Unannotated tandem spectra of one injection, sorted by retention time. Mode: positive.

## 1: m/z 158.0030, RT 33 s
78.997 | 15; 97.008 | 41; 106.992 | 61; 125.002 | 100; 130.008 | 2; 148.018 | 2; 158.003 | 2

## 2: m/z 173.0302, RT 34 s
80.993 | 2; 97.008 | 2; 99.003 | 13; 104.009 | 4; 122.019 | 68; 132.004 | 22; 145.035 | 1; 150.014 | 100; 173.030 | 2

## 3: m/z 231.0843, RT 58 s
83.049 | 2; 85.028 | 2; 93.070 | 2; 98.060 | 2; 99.044 | 2; 109.065 | 2; 110.060 | 3; 111.044 | 2; 125.023 | 2; 138.055 | 2; 146.081 | 3; 153.065 | 2; 167.080 | 2; 172.096 | 2; 199.057 | 5; 213.067 | 3; 213.124 | 2; 231.084 | 100

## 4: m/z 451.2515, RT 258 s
83.050 | 4; 97.011 | 4; 109.065 | 4; 111.044 | 4; 161.097 | 5; 187.113 | 4; 281.119 | 4; 295.135 | 4; 299.130 | 4; 309.114 | 4; 341.142 | 6; 369.137 | 5; 387.149 | 6; 397.169 | 4; 415.144 | 5; 433.151 | 10; 433.203 | 5; 451.255 | 100

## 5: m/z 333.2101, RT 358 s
81.070 | 10; 83.086 | 6; 93.070 | 6; 95.086 | 13; 97.101 | 8; 105.070 | 8; 107.085 | 7; 109.101 | 8; 119.086 | 9; 145.102 | 6; 189.164 | 7; 269.122 | 5; 269.152 | 8; 287.165 | 9; 289.236 | 5; 297.149 | 8; 315.160 | 12; 333.214 | 100

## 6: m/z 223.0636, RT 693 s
95.049 | 19; 95.086 | 19; 107.086 | 36; 121.102 | 25; 123.116 | 20; 163.111 | 24; 164.083 | 42; 172.175 | 17; 209.012 | 20; 223.064 | 100

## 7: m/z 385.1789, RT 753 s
86.037 | 3; 86.042 | 4; 324.326 | 29; 367.876 | 3; 385.178 | 100

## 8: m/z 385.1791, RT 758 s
101.961 | 2; 153.061 | 2; 324.327 | 14; 385.178 | 100

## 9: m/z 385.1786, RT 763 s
86.001 | 2; 90.976 | 1; 172.169 | 1; 324.326 | 11; 385.178 | 100

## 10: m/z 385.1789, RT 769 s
77.997 | 1; 89.964 | 1; 141.017 | 2; 324.326 | 14; 385.178 | 100

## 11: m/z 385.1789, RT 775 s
216.914 | 2; 324.326 | 18; 385.178 | 100

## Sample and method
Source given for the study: environmental samples
Acquired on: Q Exactive
Preparation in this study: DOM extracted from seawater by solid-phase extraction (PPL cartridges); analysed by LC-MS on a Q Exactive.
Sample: setting: coral reef; method: Q Exactive LC-MS; extract: solid-phase extraction (PPL); material: coral reef seawater dissolved organic matter
Title: DOM - Curacao Coral Reef
Tags: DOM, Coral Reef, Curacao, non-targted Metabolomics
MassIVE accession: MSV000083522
